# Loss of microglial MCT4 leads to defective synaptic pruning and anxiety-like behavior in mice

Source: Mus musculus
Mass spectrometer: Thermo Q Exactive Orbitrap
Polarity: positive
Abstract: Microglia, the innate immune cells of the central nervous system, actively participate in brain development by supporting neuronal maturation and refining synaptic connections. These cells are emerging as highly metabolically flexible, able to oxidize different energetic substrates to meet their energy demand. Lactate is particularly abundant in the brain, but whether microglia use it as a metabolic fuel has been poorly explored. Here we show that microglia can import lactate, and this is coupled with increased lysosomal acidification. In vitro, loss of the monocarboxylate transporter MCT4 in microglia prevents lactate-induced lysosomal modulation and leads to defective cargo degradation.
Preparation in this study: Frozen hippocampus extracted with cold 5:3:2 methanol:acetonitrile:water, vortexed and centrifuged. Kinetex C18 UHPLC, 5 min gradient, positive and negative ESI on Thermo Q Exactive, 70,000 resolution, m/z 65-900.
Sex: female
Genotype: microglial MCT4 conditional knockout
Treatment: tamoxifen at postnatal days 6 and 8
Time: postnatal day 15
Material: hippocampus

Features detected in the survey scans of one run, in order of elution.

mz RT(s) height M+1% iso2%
200.996 73 1.6e5 - -
220.935 73 1.5e5 - -
140.022 73 1.4e5 - -
227.983 73 1.2e5 - -
180.045 73 1.0e5 - -
174.999 73 9.1e4 - -
288.921 73 8.6e4 - -
339.904 73 7.8e4 - -
144.043 73 7.7e4 - -
168.920 73 7.3e4 - -
190.993 73 7.2e4 - -
145.000 73 7.2e4 - -
113.036 73 6.7e4 - -
323.888 73 6.3e4 - -
296.971 73 5.8e4 - -
277.965 73 5.5e4 - -
94.521 73 5.1e4 - -
326.920 73 4.7e4 - -
211.132 73 4.2e4 - -
207.985 73 2.3e5 - -
103.032 73 1.6e5 - -
83.063 73 1.4e5 - -
304.893 73 1.1e5 - -
83.517 73 1.1e5 - -
82.019 73 6.8e4 - -
183.982 73 6.4e4 - -
98.995 73 5.6e4 - -
201.991 73 5.6e4 - -
125.038 73 5.2e4 - -
179.991 73 5.2e4 - -
100.112 73 5.1e4 - -
275.960 73 4.6e4 - -
149.060 73 4.4e4 - -
225.996 73 4.1e4 - -
136.931 73 3.5e4 - -
141.965 73 3.4e4 - -
173.117 73 3.1e4 - -
104.532 74 5.1e4 - -
87.092 74 3.9e4 - -
275.935 74 3.2e4 - -
110.027 74 4.8e4 - -
131.979 74 4.0e4 - -
162.998 74 1.3e5 - -
115.028 74 4.3e4 - -
167.982 74 3.6e4 - -
100.039 74 2.9e4 - -
127.972 75 3.1e4 - -
87.055 75 2.9e4 - -
103.532 75 4.2e4 - -
140.982 75 3.9e4 - -
131.501 75 3.9e4 - -
77.043 75 3.6e4 - -
141.979 75 2.4e4 - -
98.509 75 1.2e5 - -
136.076 75 3.5e4 - -
68.993 76 3.8e5 - -
201.991 76 5.5e4 - -
220.891 76 4.9e4 - -
94.065 76 3.8e4 - -
158.036 76 3.6e4 - -
181.084 76 3.4e4 - -
133.927 76 3.4e4 - -
200.973 76 2.5e5 - -
154.984 76 1.4e5 - -
113.960 76 1.3e5 - -
183.986 76 1.0e5 - -
156.966 76 8.9e4 - -
133.975 76 8.4e4 - -
155.013 76 8.0e4 - -
146.962 76 7.1e4 - -
199.181 76 5.9e4 - -
100.051 76 3.9e4 - -
141.965 76 3.9e4 - -
157.029 76 3.3e4 - -
164.136 76 3.2e4 - -
98.508 77 5.6e4 - -
100.024 77 5.5e4 - -
145.990 77 4.4e4 - -
261.037 77 3.3e4 - -
90.020 77 3.0e4 - -
143.107 77 2.8e4 - -
133.979 77 2.6e4 - -
113.960 77 1.4e5 - -
173.079 77 4.6e4 - -
132.066 77 3.2e4 - -
199.169 77 2.8e4 - -
91.529 77 2.7e4 - -
248.901 78 7.1e4 - -
225.132 78 3.9e4 - -
119.025 78 3.2e4 - -
138.055 78 3.0e4 - -
405.010 78 2.9e4 - -
85.029 78 2.9e4 - -
221.122 78 4.0e4 - -
127.112 78 3.1e4 - -
67.996 78 2.9e4 - -
111.081 78 2.4e4 - -
98.509 79 1.7e5 - -
230.009 79 4.4e4 - -
83.536 80 6.6e4 - -
